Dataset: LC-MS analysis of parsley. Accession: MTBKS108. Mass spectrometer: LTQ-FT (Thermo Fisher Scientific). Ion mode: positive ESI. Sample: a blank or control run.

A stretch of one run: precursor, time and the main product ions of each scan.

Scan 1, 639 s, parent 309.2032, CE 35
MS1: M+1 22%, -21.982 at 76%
221.0941; 100.0
290.9576; 51.0
262.9736; 24.9
249.1995; 22.9
251.0997; 20.4
111.0025; 18.3
264.8607; 12.8
268.1019; 12.0
174.9182; 7.3
164.8989; 6.7
253.1037; 6.6
264.1771; 6.3
286.0390; 6.2
218.8849; 5.9

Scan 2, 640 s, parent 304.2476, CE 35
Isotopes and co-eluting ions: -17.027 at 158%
286.7069; 100.0
236.9721; 40.7
262.8809; 31.8
90.8620; 13.6
276.8973; 9.1
260.9538; 8.2
199.2209; 6.9
218.8797; 6.8
257.9142; 6.1
280.8321; 5.8
283.8445; 5.6
236.0526; 3.7
260.0746; 3.1

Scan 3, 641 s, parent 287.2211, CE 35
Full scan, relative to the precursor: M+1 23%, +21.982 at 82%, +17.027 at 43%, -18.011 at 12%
269.1751; 100.0
241.0646; 50.7
224.9993; 48.6
174.9640; 33.3
270.1807; 29.6
218.9616; 26.4
223.1693; 17.9
245.9362; 17.5
224.1135; 16.3
188.9234; 14.9
231.0644; 14.0
199.1302; 13.3
191.1854; 11.1
214.8446; 10.6

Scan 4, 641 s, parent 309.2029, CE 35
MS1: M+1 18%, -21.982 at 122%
291.0523; 100.0
221.0160; 79.4
267.8797; 37.7
251.1447; 37.4
263.0483; 35.6
249.1508; 34.5
240.9388; 24.5
174.9903; 22.9
111.0965; 21.4
265.1103; 15.7
237.9692; 12.6
209.0329; 9.5
286.0226; 8.3
303.0950; 6.7

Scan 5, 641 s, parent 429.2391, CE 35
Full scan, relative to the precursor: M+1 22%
382.9301; 100.0
360.8931; 45.6
370.1584; 35.3
387.9174; 30.9
401.2430; 27.2
282.9767; 25.2
299.0916; 24.7
146.9348; 23.2
344.8721; 23.1
358.7670; 14.9

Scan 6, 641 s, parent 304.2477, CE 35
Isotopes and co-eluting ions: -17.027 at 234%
262.8861; 100.0
286.7178; 99.3
285.9567; 42.5
236.9262; 26.3
280.8432; 19.9
263.9517; 15.1
199.1456; 12.7
258.0919; 10.4
90.9907; 5.3
245.0303; 4.0

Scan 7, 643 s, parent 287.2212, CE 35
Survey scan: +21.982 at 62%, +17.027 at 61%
269.1619; 100.0
246.0151; 98.8
174.9511; 86.4
241.0483; 34.1
229.0378; 33.6
223.0172; 30.6
225.0385; 30.5
259.8453; 29.0
199.1071; 28.4
125.0911; 27.5
272.1148; 23.3
244.9289; 22.4
202.9667; 15.2
191.1456; 13.9

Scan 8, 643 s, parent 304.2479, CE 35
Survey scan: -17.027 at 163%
262.8520; 100.0
286.3253; 54.4
287.0602; 41.4
280.8442; 19.1
263.8836; 10.6
199.0008; 9.3
236.9886; 8.8
259.0052; 8.8
236.0462; 6.0

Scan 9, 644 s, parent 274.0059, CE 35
215.2023; 100.0
256.2676; 78.9
229.8509; 73.5
233.0211; 53.7
257.2091; 51.6
250.8408; 35.8
163.1715; 34.0
245.9362; 32.2
217.0260; 31.1
149.1089; 28.5
200.8712; 27.2
147.0674; 25.6
259.2238; 25.5
200.1458; 23.8

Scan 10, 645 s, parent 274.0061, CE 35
232.9081; 100.0
149.0863; 78.3
256.2210; 75.1
255.2971; 62.1
189.1226; 59.2
191.1562; 58.3
178.9587; 44.9
163.1259; 41.8
227.7971; 41.8
132.9288; 35.1
177.1294; 28.8
229.1133; 23.4
201.1613; 21.7
109.0328; 20.6

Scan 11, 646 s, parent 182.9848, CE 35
141.8231; 100.0

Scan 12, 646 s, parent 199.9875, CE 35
158.9319; 100.0
182.0650; 4.6
183.1010; 3.6

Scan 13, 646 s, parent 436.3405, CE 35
390.9360; 100.0
390.2960; 8.4

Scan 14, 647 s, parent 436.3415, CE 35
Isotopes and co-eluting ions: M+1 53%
390.9803; 100.0
279.0201; 3.5

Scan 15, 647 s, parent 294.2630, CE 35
249.1231; 100.0
275.9659; 5.1

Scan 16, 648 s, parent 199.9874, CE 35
158.9700; 100.0
181.9877; 3.7
111.1284; 3.6
183.1039; 3.1

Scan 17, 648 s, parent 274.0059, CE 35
232.8415; 100.0
256.0663; 78.5
218.0286; 47.9
163.1620; 31.9
189.1110; 29.2
267.7878; 26.9
229.2620; 25.9
203.1744; 24.5
201.1565; 23.2
118.9066; 20.7
184.9926; 16.3
215.0801; 16.3
255.3174; 16.1
227.8143; 14.4

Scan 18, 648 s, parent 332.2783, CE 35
313.8523; 100.0
314.9771; 22.3
273.0598; 19.3
285.9081; 15.1
291.1933; 11.3
291.8994; 9.4
256.1116; 8.8
140.9761; 6.9
288.8204; 5.5
311.3627; 4.0
276.0056; 3.9

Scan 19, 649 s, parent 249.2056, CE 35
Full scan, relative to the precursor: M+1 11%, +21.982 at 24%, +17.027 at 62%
173.0039; 100.0
114.9630; 36.1
116.9201; 11.3
230.9812; 11.2
100.8915; 9.7
174.8812; 7.9
193.1879; 3.6

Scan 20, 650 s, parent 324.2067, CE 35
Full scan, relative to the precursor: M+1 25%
268.1355; 100.0
279.1249; 3.2
212.0956; 3.2

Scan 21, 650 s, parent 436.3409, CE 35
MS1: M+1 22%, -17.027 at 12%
391.0946; 100.0
390.4224; 12.5

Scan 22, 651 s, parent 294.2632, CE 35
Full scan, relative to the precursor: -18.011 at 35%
249.0334; 100.0
276.0363; 4.2
252.9936; 3.2

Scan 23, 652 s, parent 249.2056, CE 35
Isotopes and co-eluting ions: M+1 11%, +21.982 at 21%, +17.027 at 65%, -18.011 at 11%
172.9791; 100.0
114.8615; 31.4
117.0535; 10.9
174.9489; 7.1
231.2378; 6.4
100.9802; 5.2

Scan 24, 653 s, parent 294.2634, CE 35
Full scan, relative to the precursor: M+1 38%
249.1420; 100.0
275.9365; 3.9
252.8364; 3.4

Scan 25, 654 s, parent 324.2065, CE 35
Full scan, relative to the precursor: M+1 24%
268.1315; 100.0
278.9734; 3.5
212.1075; 3.3

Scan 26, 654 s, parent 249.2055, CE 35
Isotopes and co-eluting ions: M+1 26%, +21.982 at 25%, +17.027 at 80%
172.8883; 100.0
114.8916; 34.9
116.9198; 18.9
231.1279; 9.1
100.9016; 7.7
174.9578; 6.9
193.1645; 4.0

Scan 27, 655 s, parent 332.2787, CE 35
313.8428; 100.0
287.1343; 61.6
314.7551; 26.0
227.2171; 20.7
291.7640; 19.6
289.0710; 14.7
269.0788; 13.5
297.1328; 12.4
290.9797; 11.7
316.9535; 11.6
197.0178; 11.5
296.0393; 8.2
294.1586; 8.0
251.2100; 7.9

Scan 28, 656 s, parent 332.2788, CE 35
313.8875; 100.0
290.8453; 38.2
297.1042; 18.2
286.0222; 16.3
268.9247; 14.3
272.7994; 12.7
270.0732; 12.4
315.1592; 12.4
291.7465; 10.8
288.9346; 10.5
253.0641; 9.4
193.1280; 7.4
287.0576; 7.2
254.8858; 5.6

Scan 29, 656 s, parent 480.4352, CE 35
433.9491; 100.0
392.0310; 57.0
434.9902; 46.4
420.9786; 34.4
461.8963; 33.8
288.2887; 16.9
290.3020; 15.7
439.8585; 14.1
444.7685; 14.1
360.3579; 13.5
351.7015; 12.6
438.7578; 10.9
315.9495; 10.9
444.0158; 8.4

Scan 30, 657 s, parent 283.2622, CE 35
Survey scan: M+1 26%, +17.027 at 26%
265.2146; 100.0
247.2548; 55.2
135.0245; 25.2
95.0533; 18.4
149.0822; 15.2
109.1415; 14.9
267.0710; 13.2
121.0206; 10.5
163.1243; 8.8
241.1454; 8.3
136.9938; 7.8
213.2147; 7.7
151.0454; 7.4
177.1446; 7.2

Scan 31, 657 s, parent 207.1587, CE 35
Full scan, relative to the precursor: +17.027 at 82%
151.0936; 100.0
133.0191; 49.5
145.0481; 30.6
88.9794; 27.1
189.1449; 11.7
165.9861; 3.9
191.0215; 3.5
119.1369; 3.3

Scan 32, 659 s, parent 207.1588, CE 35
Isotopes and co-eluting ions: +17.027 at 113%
151.0160; 100.0
133.0419; 58.2
145.0565; 31.8
89.0198; 22.0
189.0866; 7.9
165.9810; 4.8
161.0335; 4.0

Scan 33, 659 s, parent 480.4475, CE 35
461.8933; 100.0
433.7870; 64.1
435.9684; 56.0
444.8718; 36.2
421.0728; 29.0
462.5644; 24.4
344.9450; 15.2

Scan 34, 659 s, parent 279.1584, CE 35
204.9064; 100.0
149.0021; 29.9
261.0469; 25.2
166.9575; 11.7
237.9499; 10.6
237.2917; 4.2
219.1282; 3.3
201.1124; 3.2
221.0450; 3.1
204.1417; 3.1
243.1668; 3.1

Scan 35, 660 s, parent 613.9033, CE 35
581.1079; 100.0
356.0154; 85.4
358.1390; 75.8
284.0253; 54.1
269.0960; 28.6
249.9249; 28.5
589.2335; 28.4
595.4351; 23.6

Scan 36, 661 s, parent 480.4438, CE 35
463.7978; 100.0
461.7753; 60.1
434.0681; 39.5
436.6623; 34.7
420.8657; 21.6
439.1483; 16.5

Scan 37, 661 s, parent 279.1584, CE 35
204.8564; 100.0
149.0130; 31.8
261.1334; 14.9
237.8477; 12.0
237.1569; 7.2
166.9369; 5.4
243.2423; 5.4
203.0962; 3.5
133.0436; 3.4

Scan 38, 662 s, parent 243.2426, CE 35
198.1552; 100.0
225.1040; 58.6
201.9721; 18.4
201.2412; 13.4
215.1883; 7.6
207.1651; 6.0
198.9252; 5.3
152.9072; 4.9
113.0475; 4.2
154.9226; 4.2
156.9279; 3.4
134.9492; 3.3
119.0183; 3.2
183.0808; 3.1

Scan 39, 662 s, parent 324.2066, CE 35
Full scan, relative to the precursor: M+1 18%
269.1992; 100.0
268.1611; 54.8
280.0240; 5.2
307.0751; 3.1

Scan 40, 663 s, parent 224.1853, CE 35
182.8458; 100.0
207.0265; 84.3
208.0084; 29.2
200.8938; 5.8
178.0550; 3.4

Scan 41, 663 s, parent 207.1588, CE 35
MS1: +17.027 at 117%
150.9954; 100.0
133.0551; 56.9
144.9646; 36.7
88.9442; 21.7
189.0750; 11.4
166.0130; 4.6
160.8753; 3.8
101.0497; 3.3

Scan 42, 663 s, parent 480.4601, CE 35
459.2954; 100.0
435.0073; 63.5
262.9501; 61.2
382.7596; 60.4
444.6781; 45.8
406.0253; 39.1
387.1493; 36.9
434.0846; 34.6
388.2399; 30.3
435.9704; 25.8
464.1541; 24.5
438.5090; 23.7
420.3709; 21.4
439.5362; 19.2

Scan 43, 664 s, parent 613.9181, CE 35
578.1801; 100.0
570.4562; 99.9
312.1718; 56.7
595.9642; 55.2
572.9670; 53.4
555.4976; 43.4

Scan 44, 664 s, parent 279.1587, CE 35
148.9920; 100.0
261.1186; 45.6
166.8697; 44.3
238.1090; 39.0
233.0427; 25.3
221.1088; 11.5
134.9001; 10.5
243.1508; 10.0
201.0338; 9.5
219.1858; 8.6
223.1172; 8.4
121.0505; 8.2
130.8786; 7.4
94.8971; 5.3

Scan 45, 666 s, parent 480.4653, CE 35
461.8482; 100.0
462.4483; 68.5
406.9423; 59.1
381.9053; 42.5
373.3327; 27.1
465.7733; 25.0

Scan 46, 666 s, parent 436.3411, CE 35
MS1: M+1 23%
392.1175; 100.0
391.2254; 52.7
419.0675; 5.7
148.8191; 5.4
280.0523; 3.9
405.8143; 3.8
418.2897; 3.8

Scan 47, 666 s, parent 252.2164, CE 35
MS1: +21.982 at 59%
207.0676; 100.0
211.0206; 29.5
234.0354; 20.3
228.8730; 10.1
150.9960; 7.7

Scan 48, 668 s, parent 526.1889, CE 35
490.8670; 100.0
507.8054; 84.6
457.0345; 68.0
396.6846; 48.5
498.1792; 46.5
424.3135; 44.3
510.0536; 41.3
329.3356; 40.8
484.8784; 37.5
427.8622; 28.1
463.3297; 28.1
480.3073; 24.5

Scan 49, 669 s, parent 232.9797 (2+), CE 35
191.8130; 100.0
217.9661; 15.2
209.7673; 14.8
176.8404; 3.5

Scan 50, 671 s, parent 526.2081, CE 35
507.7945; 100.0
467.2280; 34.5
479.8256; 26.6
484.9420; 24.2
388.3233; 24.1
502.1799; 13.2
172.9870; 11.8

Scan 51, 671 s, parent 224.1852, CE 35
182.8645; 100.0
207.1262; 98.5
208.1348; 23.0
205.8892; 7.5
200.9081; 6.9
178.0914; 5.2
203.8732; 4.2

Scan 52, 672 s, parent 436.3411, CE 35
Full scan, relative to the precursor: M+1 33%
390.9578; 100.0
148.9513; 3.6

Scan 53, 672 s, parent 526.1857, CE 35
507.6568; 100.0
508.8229; 63.9
484.7334; 44.3
482.8476; 41.1
434.3980; 34.5
480.1139; 26.5
466.7545; 25.4
446.6933; 14.2

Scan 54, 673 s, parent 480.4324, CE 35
311.0103; 100.0
433.8635; 53.0
462.0670; 37.4
444.4826; 26.6
301.1090; 25.6
438.9185; 22.4
392.3702; 20.0
293.0934; 17.1
438.0451; 16.3
257.0982; 15.2

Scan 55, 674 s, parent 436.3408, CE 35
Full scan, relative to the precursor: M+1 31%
391.0294; 100.0
390.3686; 16.1
278.8793; 3.1

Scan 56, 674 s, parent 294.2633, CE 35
249.0375; 100.0
252.8933; 3.5

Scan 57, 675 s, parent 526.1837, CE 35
508.0220; 100.0
484.7977; 75.8
477.3928; 43.0
483.1050; 26.0
427.6584; 25.2
466.6957; 18.2

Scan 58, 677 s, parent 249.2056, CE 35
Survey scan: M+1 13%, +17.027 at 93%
172.9106; 100.0
114.8456; 35.3
116.9273; 15.6
230.9696; 9.4
174.9579; 6.8
100.9088; 6.2
203.1429; 3.7

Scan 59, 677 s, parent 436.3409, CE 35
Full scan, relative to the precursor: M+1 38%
391.0458; 100.0
390.4066; 11.9
149.0060; 3.5

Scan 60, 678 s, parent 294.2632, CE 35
249.0111; 100.0
252.9909; 3.3

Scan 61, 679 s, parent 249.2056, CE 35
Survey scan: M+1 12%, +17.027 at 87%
172.9936; 100.0
114.9375; 32.5
116.9740; 13.8
230.9455; 11.2
175.0747; 6.9
100.9702; 5.4

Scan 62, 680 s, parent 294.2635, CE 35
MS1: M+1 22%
249.0843; 100.0
276.0245; 5.5

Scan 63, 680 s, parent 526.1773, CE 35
491.0573; 100.0
461.2514; 97.2
479.7379; 50.8
485.3013; 48.4
481.6651; 29.9
500.8985; 26.7
482.9505; 22.8
471.7488; 22.5
496.9180; 20.8

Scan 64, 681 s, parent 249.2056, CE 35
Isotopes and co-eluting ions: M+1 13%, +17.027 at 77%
172.9945; 100.0
114.9023; 31.5
231.0356; 13.5
116.9744; 13.2
174.8540; 6.5
101.0330; 5.1
203.1560; 3.9

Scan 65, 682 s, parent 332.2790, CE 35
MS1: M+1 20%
313.8228; 100.0
287.0258; 20.5
290.8537; 16.8
329.8454; 8.3
286.0880; 7.9
302.3116; 6.1
315.1263; 6.0
253.9673; 5.5
296.9497; 4.5
288.9304; 4.0
292.3212; 3.9
186.8816; 3.9
146.9351; 3.4
232.9660; 3.3

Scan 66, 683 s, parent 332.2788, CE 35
313.8246; 100.0
290.7026; 37.6
315.2047; 19.8
287.1839; 16.6
226.8635; 13.7
285.8632; 10.4
268.9097; 9.3
253.8921; 9.0
249.8736; 8.0
261.2954; 6.8
254.8768; 6.3
297.2493; 5.4
303.9038; 4.8
255.7510; 4.3

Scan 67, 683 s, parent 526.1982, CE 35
428.1873; 100.0
436.7296; 89.5
484.8553; 62.5
506.2027; 56.2
510.3848; 44.2
411.0873; 29.2
487.9791; 28.4

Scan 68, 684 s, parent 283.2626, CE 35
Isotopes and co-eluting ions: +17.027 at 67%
265.1801; 100.0
247.2697; 35.9
135.0507; 20.7
95.0278; 15.1
149.0212; 11.9
121.0320; 11.2
109.0171; 11.0
163.1224; 7.9
177.0988; 7.0
191.1416; 5.8
213.0298; 5.7
267.2865; 5.5
96.9554; 5.3
165.1187; 5.3

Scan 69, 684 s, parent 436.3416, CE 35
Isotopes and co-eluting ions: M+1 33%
392.2690; 100.0
395.9481; 7.8
414.8074; 6.9
346.8031; 6.5
363.9694; 6.4
271.9839; 5.7
383.0467; 5.2
261.7972; 4.5
417.1961; 4.3
349.8147; 4.2
409.0648; 4.1
413.9700; 3.4

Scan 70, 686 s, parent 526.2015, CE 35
509.0624; 100.0
507.3812; 82.5
516.8713; 81.8
496.9733; 49.8
453.6704; 48.8
511.0022; 42.7
501.6546; 33.1
481.5732; 32.8
259.9282; 24.9
394.1605; 22.9
485.5161; 20.9
511.9127; 18.8

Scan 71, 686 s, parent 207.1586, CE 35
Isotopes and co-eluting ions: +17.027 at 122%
150.9447; 100.0
133.0368; 48.4
145.0048; 31.4
89.0000; 21.7
189.0545; 11.0

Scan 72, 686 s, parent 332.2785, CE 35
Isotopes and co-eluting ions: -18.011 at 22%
313.7858; 100.0
286.0785; 17.2
273.1408; 16.6
315.2836; 13.8
297.2855; 10.3
287.0712; 7.8
256.1181; 6.7
268.8802; 6.5
191.0959; 6.5
252.0544; 6.4
211.1423; 4.9
292.0585; 4.6
260.1848; 4.5
190.0367; 4.4

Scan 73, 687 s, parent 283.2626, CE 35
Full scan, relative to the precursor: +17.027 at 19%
265.1428; 100.0
247.2491; 44.4
94.9665; 18.0
135.0572; 17.6
241.2428; 14.2
108.9662; 11.2
148.9618; 10.5
242.1115; 8.7
266.9999; 8.5
165.0639; 8.4
97.0474; 7.7
121.0759; 6.3
123.0727; 5.7
163.1179; 5.6

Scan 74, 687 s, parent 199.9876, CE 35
158.9202; 100.0

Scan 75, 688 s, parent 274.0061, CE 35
256.0544; 100.0
232.9871; 94.2
227.9770; 45.3
257.2849; 42.9
149.1379; 42.2
232.2459; 41.3
218.2068; 29.3
160.0336; 29.2
215.1201; 26.4
123.1455; 25.5
250.9017; 24.0
217.1800; 16.9
133.9488; 16.2
200.2261; 15.2

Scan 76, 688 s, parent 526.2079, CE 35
412.0313; 100.0
481.2432; 80.6
500.6971; 38.7
484.7247; 37.4
480.0392; 36.2
510.7401; 23.8
436.4203; 23.8
490.9243; 21.5

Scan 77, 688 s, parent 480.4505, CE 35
462.2573; 100.0
433.9891; 77.3
420.8055; 36.4
389.7884; 26.1
440.0688; 22.5

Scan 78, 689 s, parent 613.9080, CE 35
355.9982; 100.0
358.2927; 46.0
447.9168; 43.8
567.8748; 40.3
595.3736; 28.0
357.2316; 21.3
483.6955; 20.3
560.1889; 14.5

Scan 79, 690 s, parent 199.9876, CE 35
158.9305; 100.0
181.9914; 3.1

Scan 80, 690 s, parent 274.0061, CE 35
215.0192; 100.0
217.2477; 80.8
224.7773; 74.1
177.0643; 62.8
149.0645; 53.6
163.1599; 51.1
230.9469; 44.3
105.1144; 30.5
205.2326; 25.8
246.0646; 23.1
175.2256; 23.1
191.2242; 21.8
210.9984; 20.7
228.9248; 20.5

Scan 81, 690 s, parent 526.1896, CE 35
484.7319; 100.0
405.9390; 46.2
507.8680; 40.1
509.1172; 25.6
466.9376; 16.0
480.2996; 14.7
490.0268; 13.4

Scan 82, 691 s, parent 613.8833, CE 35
355.1768; 100.0
357.1660; 98.5
595.7930; 72.0
283.0923; 34.0
270.0455; 25.2
597.2829; 17.5
534.0089; 13.3

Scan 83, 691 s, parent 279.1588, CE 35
205.0120; 100.0
149.0084; 39.6
260.9576; 31.7
166.9935; 13.2
233.0993; 8.1
243.2804; 5.2
137.1485; 3.9
219.0546; 3.8
201.1073; 3.1

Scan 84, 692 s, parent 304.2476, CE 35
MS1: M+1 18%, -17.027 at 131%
286.8761; 100.0
262.8022; 59.2
286.0964; 49.2
280.7602; 12.0
199.0914; 11.5
241.0869; 10.7
263.7924; 9.1
258.9141; 5.4
257.8008; 4.4

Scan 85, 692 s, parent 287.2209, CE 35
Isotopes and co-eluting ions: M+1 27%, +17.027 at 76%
175.0188; 100.0
269.1850; 74.8
246.0294; 44.9
270.1750; 40.1
224.8497; 37.7
222.9846; 35.4
186.8820; 23.3
230.7908; 20.0
199.2312; 18.5
110.8942; 17.4
189.1691; 17.1
147.0330; 15.9
125.0314; 15.1
217.0498; 14.1

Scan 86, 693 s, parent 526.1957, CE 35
508.2667; 100.0
511.0945; 81.9
503.5579; 57.2
501.7186; 37.0
463.0345; 35.4
435.9202; 29.4
489.8554; 23.7
497.2449; 16.0

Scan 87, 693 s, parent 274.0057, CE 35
255.9711; 100.0
232.9148; 49.5
231.9382; 36.0
135.1725; 34.6
254.9272; 31.2
217.1619; 30.1
227.9541; 26.1
107.1341; 24.7
214.9858; 21.2
229.0178; 20.4
169.0265; 16.9
211.1494; 16.2
175.1179; 15.4
177.1413; 14.0

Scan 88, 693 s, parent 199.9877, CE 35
158.9797; 100.0
182.1131; 3.7

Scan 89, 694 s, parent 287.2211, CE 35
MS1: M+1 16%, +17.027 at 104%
269.1913; 100.0
175.0314; 55.2
222.9733; 50.2
224.9604; 30.1
125.0220; 24.4
188.9771; 24.2
199.1068; 19.5
157.1040; 15.3
229.0778; 13.2
206.9574; 11.0
246.1432; 10.8
241.2358; 10.8
271.0891; 9.5
163.0872; 8.5

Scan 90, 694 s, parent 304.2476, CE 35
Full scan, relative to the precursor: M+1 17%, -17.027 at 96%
286.8866; 100.0
262.8316; 36.5
286.0398; 13.5
263.8228; 9.9
258.9354; 7.4
198.9313; 6.6
280.8718; 4.9
257.9940; 4.3
280.2402; 3.9
261.7834; 3.2

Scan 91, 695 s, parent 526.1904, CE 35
480.0560; 100.0
507.7281; 64.3
497.7270; 43.4
524.2323; 33.8
485.0568; 22.8
414.0228; 13.0
